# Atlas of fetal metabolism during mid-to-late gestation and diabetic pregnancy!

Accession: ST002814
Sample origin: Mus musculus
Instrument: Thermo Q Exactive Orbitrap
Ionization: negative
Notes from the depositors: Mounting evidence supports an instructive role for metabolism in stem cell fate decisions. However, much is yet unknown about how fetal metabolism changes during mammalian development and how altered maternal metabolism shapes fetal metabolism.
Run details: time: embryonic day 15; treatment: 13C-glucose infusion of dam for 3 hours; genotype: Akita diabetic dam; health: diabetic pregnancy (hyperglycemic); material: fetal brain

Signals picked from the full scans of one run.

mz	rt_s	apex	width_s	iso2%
482.7336	1127	5.3e4	41	-
138.8959	1127	3.7e4	34	-
680.6471	1127	3.6e4	41	-
298.8747	1127	3.5e4	34	-
163.9353	1127	2.8e4	34	-
150.9455	1127	2.6e4	34	-
200.9342	1127	1.9e4	24	-
182.8647	1127	1.9e4	24	-
160.9347	1127	1.6e4	38	-
116.9536	1130	2.3e5	31	-
414.7643	1130	1.8e5	34	-
72.9751	1130	1.2e5	27	-
160.9404	1130	8.6e4	17	-
116.9526	1130	8.5e4	38	-
244.9306	1130	8.0e4	38	-
72.9515	1130	7.9e4	24	-
154.8926	1130	6.6e4	20	-
198.8289	1130	6.3e4	31	-
618.6468	1130	4.0e4	48	-
220.8519	1130	3.9e4	27	-
269.8793	1130	3.8e4	27	-
184.8927	1130	3.0e4	127	-
106.9922	1130	2.7e4	34	-
95.9737	1130	2.5e4	34	-
94.9691	1130	2.5e4	86	-
114.9565	1130	1.7e4	45	-
118.9621	1133	2.4e5	38	-
177.9300	1133	2.4e5	24	-
474.7278	1133	2.3e5	27	-
536.7276	1133	2.3e5	27	-
116.9253	1133	2.2e5	17	-
116.9924	1133	2.1e5	27	-
376.7697	1133	2.0e5	24	-
116.9623	1133	1.9e5	38	-
141.9720	1133	1.8e5	38	-
496.7095	1133	1.8e5	41	-
238.8966	1133	1.7e5	31	-
256.8688	1133	1.6e5	24	-
222.9226	1133	1.6e5	41	-
382.8424	1133	1.3e5	27	-
360.8606	1133	1.2e5	27	-
520.7537	1133	1.2e5	31	-
72.9745	1133	1.1e5	24	-
160.9250	1133	1.1e5	45	-
262.8770	1133	1.1e5	34	-
72.9610	1133	1.1e5	41	-
159.0049	1133	1.1e5	34	-
98.9471	1133	1.0e5	24	-
160.8934	1133	8.8e4	31	-
558.7096	1133	8.5e4	45	53
344.8220	1133	8.4e4	38	-
285.8530	1133	8.3e4	24	-
236.8184	1133	7.6e4	17	-
658.6658	1133	7.5e4	52	49
159.9638	1133	7.4e4	31	-
198.9134	1133	7.4e4	27	-
416.7623	1133	7.3e4	31	-
236.8724	1133	6.9e4	20	-
340.8119	1133	6.8e4	24	-
116.9636	1133	6.7e4	41	-
198.8935	1133	6.3e4	17	-
198.8312	1133	5.7e4	24	-
432.7359	1133	5.4e4	34	-
376.8084	1133	5.3e4	27	-
182.9090	1133	5.2e4	27	-
198.8962	1133	5.2e4	21	-
154.8626	1133	5.1e4	24	-
236.7631	1133	5.1e4	20	-
284.8846	1133	5.0e4	31	-
236.8703	1133	5.0e4	20	-
72.9710	1133	4.9e4	20	-
119.0001	1133	4.9e4	34	-
400.7884	1133	4.4e4	38	-
638.6821	1133	4.3e4	58	-
440.7686	1133	4.2e4	20	-
114.9787	1133	4.1e4	24	-
314.8499	1133	3.9e4	34	-
614.6367	1133	3.8e4	34	-
154.9663	1133	3.8e4	21	-
179.9282	1133	3.6e4	27	-
182.9958	1133	3.5e4	137	-
698.6190	1133	3.4e4	34	-
158.9102	1133	3.3e4	27	-
74.9724	1133	3.1e4	27	-
144.9542	1133	3.1e4	69	-
296.8225	1133	3.0e4	24	-
240.8623	1133	2.8e4	24	-
622.7076	1133	2.7e4	41	-
210.8807	1133	2.6e4	17	-
240.8948	1133	2.3e4	20	-
234.9019	1133	2.3e4	24	-
160.9570	1133	2.3e4	45	-
198.9421	1133	2.2e4	24	-
363.8270	1133	2.2e4	17	-
509.7301	1133	2.1e4	38	-
620.6451	1133	2.1e4	45	-
115.9740	1137	2.3e5	31	-
458.7541	1137	2.1e5	31	-
116.9543	1137	2.1e5	31	-
242.8940	1137	2.0e5	27	-
97.9822	1137	1.7e5	34	-
240.8563	1137	1.6e5	24	-
232.9041	1137	1.3e5	34	-
430.7378	1137	1.2e5	27	-
512.6831	1137	1.2e5	38	-
194.9479	1137	1.1e5	62	-
538.7259	1137	9.5e4	27	-
301.8268	1137	9.5e4	24	-
636.6837	1137	9.1e4	55	-
476.7258	1137	9.0e4	27	-
116.9752	1137	8.9e4	34	-
596.6655	1137	8.8e4	38	-
498.7723	1137	8.5e4	24	-
574.6834	1137	8.4e4	31	-
174.9226	1137	8.0e4	31	-
514.6813	1137	7.8e4	24	-
498.7075	1137	7.6e4	34	-
156.9380	1137	7.3e4	96	-
460.7521	1137	7.2e4	31	-
100.9631	1137	6.7e4	31	-
620.7098	1137	6.4e4	48	-
176.9374	1137	5.9e4	34	-
203.9069	1137	5.9e4	31	-
179.9092	1137	5.7e4	24	-
116.9506	1137	5.4e4	31	-
202.9002	1137	5.4e4	24	-
266.0097	1137	5.3e4	93	-
612.6391	1137	5.2e4	31	-
97.9634	1137	5.2e4	31	-
138.9581	1137	5.1e4	34	-
139.9433	1137	5.0e4	38	-
522.7520	1137	4.7e4	41	-
196.9246	1137	4.7e4	31	-
141.9532	1137	4.5e4	31	-
392.7828	1137	4.5e4	24	-
576.6816	1137	4.4e4	27	67
220.9222	1137	4.1e4	24	-
444.7781	1137	4.0e4	31	-
598.7278	1137	3.8e4	31	-
676.6374	1137	3.6e4	48	-
140.9441	1137	3.6e4	38	-
401.7825	1137	3.6e4	27	-
340.8287	1137	3.4e4	31	-
516.7185	1137	3.4e4	28	-
758.6208	1137	3.3e4	31	-
130.9736	1137	3.3e4	38	-
362.8587	1137	3.3e4	17	-
276.8940	1137	3.3e4	34	-
678.6405	1137	3.2e4	34	-
712.5951	1137	3.1e4	41	-
138.9820	1137	3.1e4	45	-
220.9728	1137	3.1e4	27	-
224.8821	1137	3.0e4	20	-
582.6898	1137	3.0e4	41	-
508.7318	1137	3.0e4	34	-
134.9240	1137	3.0e4	41	-
566.6963	1137	2.9e4	31	-
222.0196	1137	2.9e4	62	-
138.9899	1137	2.8e4	27	-
280.8492	1137	2.8e4	24	-
354.8269	1137	2.7e4	24	-
734.5757	1137	2.5e4	44	-
378.7679	1137	2.5e4	31	-
736.6393	1137	2.3e4	55	-
96.0091	1137	2.2e4	38	-
720.6653	1137	2.2e4	38	-
158.9358	1137	2.1e4	35	-
667.6515	1137	2.1e4	27	-
203.9111	1137	2.0e4	17	-
194.9355	1137	1.9e4	62	-
196.9610	1137	1.9e4	27	-
604.7358	1137	1.8e4	24	-
216.9498	1137	1.7e4	14	-
302.8565	1137	1.6e4	20	-
116.9241	1140	2.5e5	24	-
72.9755	1140	1.3e5	17	-
182.9906	1140	1.2e5	69	-
134.9685	1140	1.1e5	38	-
160.9271	1140	1.1e5	27	-
116.9615	1140	1.0e5	38	-
116.9405	1140	9.4e4	31	-
674.6392	1140	7.5e4	38	-
198.8946	1140	6.7e4	24	-
150.9579	1140	6.2e4	65	-
198.9116	1140	6.1e4	27	-
160.9536	1140	6.0e4	45	-
116.9676	1140	6.0e4	31	-
72.9705	1140	5.8e4	24	-
116.9480	1140	5.8e4	44	-
116.9489	1140	5.6e4	24	-
116.9648	1140	5.0e4	41	-
598.6640	1140	4.4e4	41	-
184.9877	1140	4.1e4	113	-
115.0151	1140	3.6e4	44	-
95.9946	1140	3.5e4	31	-
634.6208	1140	3.5e4	51	-
198.8706	1140	3.4e4	21	-
160.9195	1140	3.2e4	34	-
238.8839	1140	3.0e4	72	-
139.9921	1140	2.9e4	31	-
616.6744	1140	2.9e4	28	-
190.8906	1140	2.6e4	38	-
517.7170	1140	2.5e4	38	-
798.5763	1140	2.3e4	27	-
796.5769	1140	2.3e4	45	-
567.6947	1140	2.1e4	41	-
552.6750	1140	2.1e4	38	-
856.5132	1140	2.0e4	41	-
635.6514	1140	1.8e4	21	-
365.9653	1140	1.8e4	83	-
172.9157	1143	1.0e5	96	-
72.9616	1143	8.1e4	24	-
202.9166	1143	6.4e4	62	-
497.7402	1143	2.1e4	44	-
72.9522	1147	3.4e4	21	-
160.8955	1147	3.2e4	45	-
525.7042	1147	1.8e4	24	-
608.6878	1147	1.8e4	28	-
736.5750	1147	1.8e4	21	-
116.9253	1150	1.1e5	14	-
696.6216	1150	4.1e4	41	-
116.9767	1150	3.4e4	48	-
182.9362	1154	1.1e5	128	-
182.9544	1154	7.9e4	107	-
834.5325	1154	2.1e4	52	-
183.0283	1157	1.0e5	17	-
182.9876	1157	1.0e5	21	-
185.0266	1157	3.1e4	116	-
95.0035	1157	2.0e4	127	-
664.6713	1157	1.6e4	34	-
184.9889	1161	2.6e4	48	-
184.9514	1171	2.6e4	72	-
125.9583	1171	1.7e4	41	-
396.7947	1175	1.8e4	52	-
336.8080	1175	1.8e4	34	-
116.9458	1178	4.9e4	10	-
116.9926	1178	3.8e4	27	-
370.8035	1178	2.2e4	38	-
470.7595	1185	1.6e4	41	-
182.8979	1188	7.6e4	31	-
294.8505	1188	1.9e4	51	-
184.9682	1188	1.7e4	31	-
380.8209	1188	1.6e4	41	-
272.8368	1188	1.5e4	31	-
392.7729	1188	1.4e4	34	-
254.8619	1192	5.0e4	82	-
298.8755	1192	3.4e4	31	-
376.7982	1192	2.3e4	38	-
94.9690	1192	2.0e4	66	-
266.8919	1192	1.7e4	34	-
182.9559	1195	7.3e4	62	-
304.8684	1195	5.6e4	28	-
216.9299	1195	4.6e4	35	-
278.8766	1195	3.2e4	28	-
360.8242	1195	2.6e4	31	-
320.8330	1195	2.3e4	28	-
183.0295	1198	9.1e4	31	-
326.8503	1198	7.3e4	31	-
210.9250	1198	5.5e4	42	-
366.8427	1198	2.6e4	31	-
222.9096	1198	2.4e4	28	-
448.7879	1198	2.0e4	28	-
95.0033	1198	2.0e4	101	-
408.8060	1198	1.5e4	21	-
426.7940	1198	1.4e4	28	-
204.9120	1202	2.9e5	39	-
270.8922	1202	5.5e4	39	-
344.8503	1202	2.4e4	49	-
282.9022	1202	2.3e4	39	-
250.9179	1202	2.1e4	42	-
78.9575	1202	1.8e4	241	-
432.8145	1202	1.5e4	28	-
316.8915	1202	1.5e4	163	-
244.9048	1205	1.1e5	60	-
94.9890	1205	2.3e4	52	-
330.8586	1205	2.3e4	59	-
392.8329	1205	1.9e4	53	-
292.8740	1205	1.6e4	46	-
352.8398	1205	1.5e4	49	-
174.9167	1205	1.5e4	53	-
310.8765	1209	5.5e4	56	-
238.8880	1209	5.0e4	63	-
370.8512	1209	2.7e4	70	-
350.8689	1209	1.9e4	63	-
304.8595	1209	1.8e4	53	-
327.9839	1209	1.7e4	56	-
288.8943	1216	3.0e4	173	-
182.9981	1216	2.2e4	111	-
296.8815	1220	1.6e4	197	-
224.9143	1223	1.5e4	138	-
182.8970	1230	8.3e4	56	-
178.9742	1230	2.5e4	170	-
133.0168	1234	1.4e4	211	-
166.9560	1237	6.7e4	186	-
294.9105	1237	4.0e4	163	-
118.9500	1244	1.5e4	180	-
184.9664	1248	1.2e5	196	-
266.9284	1248	2.0e4	159	-
94.9696	1248	1.6e4	63	-
171.9588	1248	1.4e4	189	-
182.9872	1251	7.4e4	14	-
200.9561	1251	5.5e4	163	-
336.8669	1251	3.2e4	192	-
158.9425	1251	2.0e4	163	-
312.9008	1251	1.8e4	162	-
182.9419	1251	1.5e4	124	-
182.9377	1255	8.6e4	66	-
182.9547	1255	6.7e4	63	-
194.9511	1258	1.2e5	163	-
182.9550	1258	6.9e4	100	-
276.9005	1258	1.9e4	166	-
206.9362	1258	1.5e4	159	-
234.9438	1262	3.2e4	163	-
160.9633	1262	2.2e4	163	-
376.8592	1265	3.3e4	172	-
122.9660	1269	2.1e5	190	-
198.9482	1272	2.0e4	159	-
184.9306	1276	2.9e4	28	-
182.9790	1276	1.9e4	86	-
320.8897	1276	1.4e4	152	-
332.8951	1279	4.2e4	175	-
184.9868	1279	3.2e4	42	-
354.8774	1283	6.1e4	172	-
182.9381	1283	5.3e4	41	-
234.9316	1283	1.6e4	179	-
250.9468	1286	2.5e5	179	-
314.8849	1286	9.4e4	179	-
292.9154	1286	1.8e4	159	-
251.9462	1293	2.9e4	152	-
192.9744	1293	1.5e4	156	-
254.9300	1296	1.9e4	152	-
315.8843	1296	1.8e4	172	-
254.9182	1299	1.6e5	169	-
255.9177	1299	1.7e4	172	-
328.8867	1299	1.5e4	155	-
276.9250	1303	2.0e4	152	-
194.9631	1303	1.7e4	152	-
154.9583	1306	5.9e4	170	-
176.9406	1306	2.2e4	155	-
372.8751	1306	1.9e4	148	-
185.0279	1310	2.0e4	58	-
184.9328	1313	3.1e4	107	-
232.9485	1313	2.2e4	152	-
95.0038	1313	1.7e4	69	-
182.9873	1317	7.2e4	38	-
154.9707	1320	3.5e4	159	-
168.9597	1320	3.5e4	159	-
182.9351	1327	9.5e4	65	-
243.9796	1327	3.6e4	361	-
152.9821	1327	2.5e4	159	-
173.9687	1327	1.4e4	170	-
176.9345	1330	4.8e4	172	-
182.8952	1330	4.8e4	38	-
182.9981	1330	2.0e4	51	-
312.9093	1330	1.6e4	141	-
182.9301	1334	4.5e4	34	-
330.9205	1334	1.9e4	175	-
142.9617	1334	1.6e4	163	-
252.9430	1337	2.6e4	159	-
172.9689	1341	2.5e5	183	-
134.9840	1341	5.9e4	170	-
184.8945	1341	2.6e4	71	-
121.0392	1341	2.3e4	207	-
212.9492	1341	1.9e4	152	-
388.8524	1341	1.7e4	177	-
288.0694	1341	1.5e4	165	-
134.9596	1351	5.3e4	180	-
95.0235	1351	1.5e4	105	-
90.9698	1354	2.1e5	190	-
74.9923	1354	6.8e4	193	-
83.0236	1354	4.7e4	99	-
125.0341	1354	3.1e4	131	-
262.9067	1354	3.1e4	138	-
122.0344	1354	2.4e4	69	-
158.9745	1354	2.3e4	159	-
113.0341	1354	2.2e4	124	-
127.0498	1354	2.0e4	200	-
132.9828	1354	1.9e4	106	-
256.8898	1354	1.8e4	145	-
97.0392	1354	1.7e4	144	-
156.9416	1358	1.8e5	163	-
140.9641	1358	1.2e5	163	-
222.9139	1358	1.2e5	159	-
180.9568	1358	9.8e4	159	-
114.9501	1358	4.4e4	207	-
148.9604	1358	2.8e4	138	-
328.8773	1358	2.2e4	170	-
214.9326	1358	2.0e4	127	-
107.0235	1358	1.9e4	72	-
188.9532	1358	1.7e4	142	-
108.0188	1358	1.6e4	72	-
140.9766	1361	9.1e4	183	-
106.0395	1361	8.8e4	92	-
246.9289	1361	7.0e4	155	-
109.0392	1361	6.8e4	96	-
136.0501	1361	4.0e4	85	-
162.9589	1361	3.8e4	166	-
268.0703	1361	2.6e4	148	-
148.0501	1361	2.5e4	93	-
306.8963	1361	2.3e4	159	-
